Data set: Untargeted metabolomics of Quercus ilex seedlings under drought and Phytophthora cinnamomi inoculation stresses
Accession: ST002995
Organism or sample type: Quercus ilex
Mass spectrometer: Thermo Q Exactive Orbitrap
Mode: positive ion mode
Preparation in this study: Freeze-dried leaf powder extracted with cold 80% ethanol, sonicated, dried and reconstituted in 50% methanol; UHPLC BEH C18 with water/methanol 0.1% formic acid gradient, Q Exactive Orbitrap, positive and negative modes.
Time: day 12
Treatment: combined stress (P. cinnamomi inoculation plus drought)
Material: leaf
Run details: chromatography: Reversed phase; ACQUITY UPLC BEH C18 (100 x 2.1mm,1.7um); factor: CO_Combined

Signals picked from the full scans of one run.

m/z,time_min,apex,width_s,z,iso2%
577.1884,5.46,1.6e6,3,1,-
554.2585,5.46,3.9e6,3,1,-
348.2010,5.46,3.8e6,3,1,-
209.1143,5.46,3.4e6,3,1,-
179.0699,5.46,2.3e6,9,-,-
267.1221,5.46,2.1e6,5,1,-
393.1535,5.46,1.9e6,3,1,-
193.0856,5.47,4.6e6,3,1,-
187.1325,5.47,2.3e6,3,-,-
303.0129,5.47,2.1e6,3,1,-
376.2322,5.47,1.5e6,3,-,-
333.0938,5.47,1.3e6,3,-,-
542.2223,5.47,4.2e6,3,1,5
147.0437,5.48,5.8e6,9,1,-
131.0489,5.48,5.1e6,4,1,-
151.1114,5.48,4.2e6,4,1,-
193.1584,5.48,2.3e6,3,1,-
162.0910,5.48,1.6e6,3,-,-
211.1688,5.48,1.6e6,3,-,-
373.2213,5.48,1.6e6,2,1,-
345.1326,5.48,1.3e6,3,-,-
163.0750,5.48,8.9e6,4,1,-
371.1669,5.48,5.5e6,4,1,-
479.1514,5.48,5.4e6,3,1,-
293.1014,5.48,3.8e6,4,1,-
129.0543,5.48,3.2e6,10,-,-
309.0961,5.48,2.3e6,6,1,-
407.1305,5.48,1.7e6,3,1,-
413.2135,5.48,1.6e6,3,1,-
575.2300,5.49,1.5e6,4,1,-
211.0962,5.50,5.9e6,3,1,-
319.0807,5.50,1.5e6,3,1,-
545.1977,5.50,1.2e6,3,1,-
233.0779,5.50,2.1e6,3,1,-
487.0837,5.51,1.1e7,3,1,4
591.2035,5.51,5.6e6,3,1,6
303.0492,5.51,4.9e6,3,1,-
311.1483,5.51,1.8e6,7,-,-
227.1273,5.51,1.6e6,3,-,-
263.1273,5.51,1.5e6,3,1,-
